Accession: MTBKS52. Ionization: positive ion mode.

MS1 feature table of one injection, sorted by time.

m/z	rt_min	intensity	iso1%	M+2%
684.654	16.32	2.9e1	-	-
341.264	16.32	1.9e1	-	-
493.463	16.32	9.7e0	-	-
607.602	16.33	5.0e1	-	-
664.676	16.33	4.5e1	-	-
635.634	16.33	4.5e1	-	-
520.484	16.33	3.8e1	-	-
587.537	16.33	2.5e1	-	-
588.546	16.34	5.1e1	-	-
537.522	16.34	3.1e1	-	-
547.496	16.34	2.5e1	-	-
558.516	16.34	1.8e1	-	-
380.346	16.34	1.8e1	-	-
574.536	16.35	4.7e1	-	-
573.506	16.35	3.4e1	-	-
539.533	16.35	3.2e1	-	-
507.485	16.35	2.4e1	-	-
655.603	16.35	2.2e1	-	-
492.457	16.35	1.8e1	-	-
595.598	16.35	4.4e1	-	-
487.365	16.35	2.6e1	-	-
112.518	16.35	2.4e1	-	-
702.699	16.35	2.3e1	-	-
674.653	16.36	4.3e1	67	-
139.989	16.36	4.1e1	-	-
635.621	16.36	4.0e1	-	-
645.632	16.36	2.8e1	-	-
453.779	16.36	2.3e1	-	-
597.637	16.36	1.9e1	-	-
140.996	16.37	3.0e1	-	-
111.519	16.37	2.8e1	-	-
494.465	16.37	2.8e1	-	-
385.297	16.37	2.4e1	-	-
544.494	16.37	2.4e1	-	-
533.482	16.37	1.9e1	-	-
113.019	16.37	1.2e1	-	-
661.664	16.38	3.1e1	-	-
657.601	16.38	2.8e1	-	-
642.600	16.39	4.3e1	-	-
644.606	16.39	4.2e1	-	-
510.505	16.39	3.9e1	-	-
589.541	16.39	3.5e1	-	-
628.582	16.39	3.4e1	-	-
498.502	16.39	3.0e1	-	-
656.622	16.39	2.7e1	-	-
518.472	16.39	2.6e1	-	-
881.624	16.39	2.3e1	-	-
528.548	16.39	2.2e1	-	-
371.277	16.39	2.1e1	-	-
527.532	16.39	2.0e1	-	-
519.445	16.39	1.9e1	-	-
671.612	16.39	1.8e1	-	-
688.677	16.40	3.6e1	-	-
523.506	16.40	2.6e1	-	-
443.335	16.40	2.5e1	-	-
399.313	16.40	2.5e1	-	-
519.461	16.40	2.2e1	-	-
111.523	16.40	1.8e1	-	-
113.016	16.40	1.4e1	-	-
586.530	16.40	3.8e1	-	-
547.507	16.40	3.1e1	-	-
587.517	16.40	2.9e1	-	-
673.637	16.40	2.7e1	-	-
684.660	16.40	2.6e1	-	-
452.406	16.40	1.6e1	-	-
438.400	16.40	1.4e1	-	-
602.558	16.41	4.7e1	-	-
617.587	16.41	3.9e1	-	-
649.639	16.41	3.4e1	-	-
429.329	16.41	2.9e1	-	-
679.702	16.41	2.8e1	-	-
535.493	16.41	2.7e1	-	-
542.562	16.41	2.6e1	-	-
521.482	16.41	2.4e1	-	-
702.534	16.41	1.3e1	-	-
149.028	16.41	1.2e1	-	-
522.506	16.42	5.2e1	-	-
638.652	16.42	5.0e1	-	-
556.588	16.42	2.5e1	-	-
738.724	16.42	1.6e1	-	-
513.529	16.42	1.6e1	-	-
633.607	16.43	4.1e1	-	-
588.552	16.43	4.1e1	-	-
357.265	16.43	3.7e1	-	-
656.609	16.43	3.3e1	-	-
103.956	16.43	2.9e1	-	-
548.518	16.44	4.6e1	-	-
623.625	16.44	4.4e1	-	-
686.650	16.44	3.4e1	-	-
508.483	16.44	2.9e1	-	-
243.886	16.44	2.3e1	-	-
567.572	16.45	4.8e1	-	-
581.588	16.45	4.1e1	-	-
652.669	16.45	3.9e1	-	-
565.553	16.45	3.8e1	-	-
551.528	16.45	3.7e1	-	-
558.509	16.45	2.5e1	-	-
459.336	16.45	1.7e1	-	-
402.293	16.45	1.2e1	-	-
147.936	16.45	1.2e1	-	-
146.984	16.46	4.6e1	-	-
560.523	16.46	3.9e1	-	-
575.533	16.46	3.7e1	-	-
540.430	16.46	9.1e0	-	-
102.070	16.46	9.1e0	-	-
630.604	16.46	5.3e1	-	-
543.458	16.46	2.1e1	-	-
731.749	16.46	1.3e1	-	-
609.605	16.47	4.6e1	-	-
619.604	16.47	4.5e1	-	-
579.570	16.47	4.5e1	-	-
569.595	16.47	3.0e1	-	-
217.112	16.47	2.6e1	-	-
685.601	16.47	2.3e1	-	-
766.544	16.47	7.1e0	-	-
520.489	16.48	3.1e1	-	-
523.505	16.48	3.1e1	-	-
484.388	16.48	2.2e1	-	-
136.025	16.48	1.4e1	-	-
750.518	16.48	1.3e1	-	-
742.753	16.48	1.2e1	-	-
496.481	16.49	2.8e1	-	-
705.722	16.49	2.0e1	-	-
732.748	16.49	1.9e1	-	-
664.473	16.49	1.4e1	-	-
593.585	16.50	5.0e1	-	-
609.616	16.50	4.9e1	-	-
635.629	16.50	4.1e1	-	-
399.310	16.50	3.0e1	-	-
139.986	16.50	2.8e1	-	-
599.521	16.50	2.5e1	-	-
519.466	16.50	2.4e1	-	-
499.498	16.50	1.5e1	-	-
170.103	16.50	1.4e1	-	-
795.553	16.50	1.1e1	-	-
605.588	16.51	4.2e1	-	-
525.517	16.51	3.2e1	-	-
666.705	16.51	3.2e1	-	-
397.335	16.51	2.8e1	-	-
673.634	16.51	2.7e1	-	-
627.556	16.51	2.4e1	-	-
102.090	16.51	2.0e1	-	-
414.279	16.51	1.2e1	-	-
605.579	16.51	5.3e1	-	-
644.601	16.51	4.7e1	-	-
690.694	16.51	4.0e1	-	-
563.540	16.51	3.1e1	-	-
102.132	16.51	2.5e1	-	-
507.472	16.51	2.1e1	-	-
715.195	16.51	1.4e1	-	-
554.445	16.51	1.1e1	-	-
565.543	16.52	4.5e1	-	-
628.576	16.52	3.7e1	-	-
637.649	16.52	3.5e1	-	-
102.129	16.52	3.3e1	-	-
716.706	16.52	3.0e1	-	-
479.431	16.52	1.3e1	-	-
540.555	16.53	4.1e1	-	-
651.630	16.53	3.9e1	-	-
642.593	16.53	3.7e1	-	-
498.509	16.53	3.3e1	-	-
617.578	16.53	3.3e1	-	-
413.277	16.53	3.0e1	-	-
481.440	16.53	1.4e1	-	-
338.347	16.54	5.2e1	-	-
554.570	16.54	5.1e1	-	-
553.548	16.54	4.5e1	-	-
647.615	16.54	4.4e1	-	-
574.532	16.54	4.3e1	-	-
537.531	16.54	3.3e1	-	-
643.601	16.54	3.2e1	-	-
443.339	16.54	3.0e1	-	-
597.603	16.54	3.0e1	-	-
624.208	16.54	3.0e1	-	-
693.465	16.54	2.5e1	-	-
484.495	16.54	2.3e1	-	-
715.682	16.54	1.7e1	-	-
453.797	16.54	1.6e1	-	-
243.885	16.54	1.1e1	-	-
614.547	16.55	5.1e1	-	-
633.608	16.55	4.1e1	-	-
587.530	16.55	3.2e1	-	-
638.224	16.55	3.0e1	-	-
129.989	16.55	1.8e1	-	-
124.092	16.55	1.1e1	-	-
538.531	16.56	4.9e1	-	-
535.500	16.56	3.0e1	-	-
663.475	16.56	2.7e1	-	-
561.514	16.56	2.5e1	-	-
380.341	16.56	2.4e1	-	-
656.596	16.57	4.1e1	-	-
539.536	16.57	3.6e1	-	-
684.640	16.57	2.8e1	-	-
273.169	16.57	2.6e1	-	-
482.462	16.57	2.1e1	-	-
626.209	16.57	1.4e1	-	-
611.191	16.57	5.3e1	-	-
581.596	16.57	4.0e1	-	-
640.583	16.57	2.6e1	-	-
494.475	16.57	2.5e1	-	-
575.415	16.57	2.1e1	-	-
497.490	16.57	1.6e1	-	-
731.696	16.57	1.6e1	-	-
111.523	16.57	1.1e1	-	-
658.631	16.58	4.0e1	-	-
545.485	16.58	2.4e1	-	-
371.286	16.58	2.3e1	-	-
669.623	16.58	2.2e1	-	-
732.730	16.58	2.2e1	-	-
533.376	16.58	1.6e1	-	-
670.621	16.59	3.9e1	-	-
688.675	16.59	3.5e1	-	-
691.675	16.59	2.8e1	-	-
445.327	16.59	2.7e1	-	-
506.471	16.59	2.4e1	-	-
617.579	16.60	4.2e1	-	-
331.208	16.60	1.1e1	-	-
646.630	16.61	5.2e1	-	-
654.620	16.61	3.2e1	-	-
665.682	16.61	2.2e1	-	-
100.511	16.61	2.1e1	-	-
489.349	16.61	1.9e1	-	-
512.416	16.61	1.7e1	-	-
406.333	16.62	4.2e1	-	-
560.527	16.62	3.0e1	-	-
359.236	16.62	1.2e1	-	-
447.366	16.62	1.0e1	-	-
562.543	16.62	4.7e1	-	-
401.292	16.62	3.5e1	-	-
547.496	16.62	3.2e1	-	-
683.633	16.62	1.7e1	-	-
624.647	16.63	4.6e1	-	-
574.538	16.63	4.3e1	-	-
563.534	16.63	4.1e1	-	-
529.432	16.63	3.2e1	-	-
696.644	16.63	1.9e1	-	-
105.956	16.63	1.2e1	-	-
173.083	16.63	8.1e0	-	-
591.559	16.64	5.3e1	-	-
548.526	16.64	4.1e1	-	-
525.516	16.64	2.6e1	-	-
538.537	16.65	5.0e1	-	-
628.573	16.65	3.9e1	-	-
623.628	16.65	3.3e1	-	-
706.710	16.65	2.9e1	-	-
511.499	16.65	2.2e1	-	-
527.534	16.65	1.8e1	-	-
583.501	16.65	1.6e1	-	-
124.090	16.65	1.2e1	-	-
575.541	16.66	3.6e1	-	-
313.239	16.66	3.1e1	-	-
572.510	16.66	2.9e1	-	-
487.371	16.66	2.0e1	-	-
143.961	16.66	1.7e1	-	-
570.457	16.66	1.6e1	-	-
384.342	16.66	1.1e1	-	-
588.551	16.67	4.9e1	-	-
484.508	16.67	1.5e1	-	-
805.554	16.68	4.3e1	-	-
521.485	16.68	2.2e1	-	-
513.527	16.68	1.3e1	-	-
538.528	16.68	4.7e1	-	-
445.316	16.68	2.9e1	-	-
559.509	16.68	2.2e1	-	-
585.508	16.68	2.1e1	-	-
139.988	16.68	1.4e1	-	-
536.516	16.69	4.6e1	-	-
658.621	16.69	4.2e1	-	-
556.583	16.69	2.5e1	-	-
184.988	16.69	2.2e1	-	-
548.519	16.70	3.9e1	-	-
642.605	16.70	3.6e1	-	-
645.602	16.70	3.6e1	-	-
575.529	16.70	3.3e1	-	-
532.487	16.70	2.4e1	-	-
544.499	16.70	2.1e1	-	-
481.443	16.70	1.3e1	-	-
602.561	16.71	5.0e1	-	-
589.559	16.71	3.9e1	-	-
656.616	16.71	3.0e1	-	-
385.294	16.71	2.8e1	-	-
684.646	16.71	2.7e1	-	-
679.697	16.71	2.1e1	-	-
697.633	16.71	2.0e1	-	-
129.993	16.71	1.5e1	-	-
664.671	16.72	5.0e1	-	-
674.664	16.72	4.2e1	-	-
609.602	16.72	4.0e1	-	-
643.607	16.72	2.5e1	-	-
657.598	16.72	2.3e1	-	-
533.385	16.72	1.9e1	-	-
609.619	16.73	5.1e1	-	-
631.586	16.73	4.7e1	-	-
549.524	16.73	3.3e1	-	-
494.468	16.73	2.5e1	-	-
573.527	16.73	2.4e1	-	-
112.088	16.73	1.2e1	-	-
518.464	16.73	2.7e1	-	-
484.402	16.73	2.7e1	-	-
750.547	16.73	2.0e1	-	-
583.483	16.73	1.7e1	-	-
717.564	16.73	1.1e1	-	-
622.633	16.74	5.3e1	-	-
614.562	16.74	5.1e1	-	-
540.552	16.74	5.0e1	-	-
628.588	16.74	4.8e1	-	-
598.527	16.74	2.8e1	-	-
599.530	16.74	2.8e1	-	-
496.495	16.74	2.5e1	-	-
171.151	16.74	1.0e1	-	-
273.175	16.75	2.8e1	-	-
569.592	16.75	2.3e1	-	-
577.403	16.75	1.6e1	-	-
105.954	16.75	1.0e1	-	-
581.574	16.76	4.2e1	-	-
621.621	16.76	4.1e1	-	-
526.531	16.76	4.0e1	-	-
570.602	16.76	3.2e1	-	-
668.639	16.76	2.9e1	-	-
651.672	16.76	2.4e1	-	-
558.495	16.77	3.5e1	-	-
702.693	16.77	3.4e1	-	-
728.601	16.77	1.2e1	-	-
593.580	16.78	5.3e1	-	-
692.696	16.78	4.2e1	-	-
587.525	16.78	4.0e1	-	-
595.606	16.78	4.0e1	-	-
537.525	16.78	3.3e1	-	-
473.351	16.78	2.5e1	-	-
679.709	16.78	2.1e1	-	-
571.473	16.78	2.1e1	-	-
763.529	16.78	2.1e1	-	-
530.464	16.78	2.0e1	-	-
167.037	16.78	1.4e1	-	-
527.416	16.78	1.2e1	-	-
499.398	16.78	1.1e1	-	-
567.564	16.79	5.2e1	-	-
146.981	16.79	4.6e1	-	-
149.028	16.79	3.8e1	-	-
615.554	16.79	3.4e1	-	-
611.637	16.79	2.9e1	-	-
625.645	16.79	2.9e1	-	-
575.542	16.79	2.8e1	-	-
712.672	16.79	2.5e1	-	-
495.459	16.79	1.5e1	-	-
619.591	16.79	4.6e1	-	-
553.549	16.79	4.1e1	-	-
539.534	16.79	3.6e1	-	-
704.707	16.79	3.6e1	-	-
481.446	16.79	1.9e1	-	-
261.146	16.79	1.6e1	-	-
736.696	16.79	1.5e1	-	-
182.193	16.80	5.2e1	-	-
619.601	16.80	4.7e1	-	-
554.573	16.80	4.1e1	-	-
533.476	16.80	2.3e1	-	-
617.582	16.81	5.0e1	-	-
644.610	16.81	4.5e1	-	-
600.559	16.81	3.7e1	-	-
357.270	16.81	3.7e1	-	-
523.507	16.81	3.6e1	-	-
528.430	16.81	3.0e1	-	-
445.328	16.81	2.6e1	-	-
670.622	16.81	2.4e1	-	-
557.457	16.82	2.0e1	-	-
583.480	16.82	1.9e1	-	-
483.472	16.82	1.4e1	-	-
687.669	16.83	2.1e1	-	-
764.536	16.83	1.5e1	-	-
372.283	16.83	1.3e1	-	-
136.029	16.83	1.2e1	-	-
663.488	16.84	3.8e1	-	-
560.514	16.84	3.6e1	-	-
696.648	16.84	3.1e1	-	-
509.481	16.84	1.9e1	-	-
484.498	16.84	1.6e1	-	-
591.568	16.84	4.8e1	-	-
635.635	16.84	4.7e1	-	-
658.629	16.84	4.3e1	-	-
584.600	16.84	3.1e1	-	-
665.675	16.84	2.9e1	-	-
686.679	16.84	2.6e1	-	-
540.165	16.84	1.5e1	-	-
502.432	16.84	1.4e1	-	-
550.196	16.85	3.3e1	-	-
583.604	16.85	2.5e1	-	-
564.186	16.85	2.0e1	-	-
598.620	16.85	1.9e1	-	-
633.607	16.86	4.6e1	-	-
401.296	16.86	4.1e1	-	-
553.559	16.86	3.7e1	-	-
547.499	16.86	3.5e1	-	-
487.373	16.86	2.5e1	-	-
543.118	16.86	1.9e1	99	-
500.531	16.86	1.5e1	-	-
136.024	16.86	1.5e1	-	-
406.338	16.87	3.5e1	-	-
643.590	16.87	3.1e1	-	-
545.465	16.87	2.8e1	-	-
102.088	16.87	2.1e1	-	-
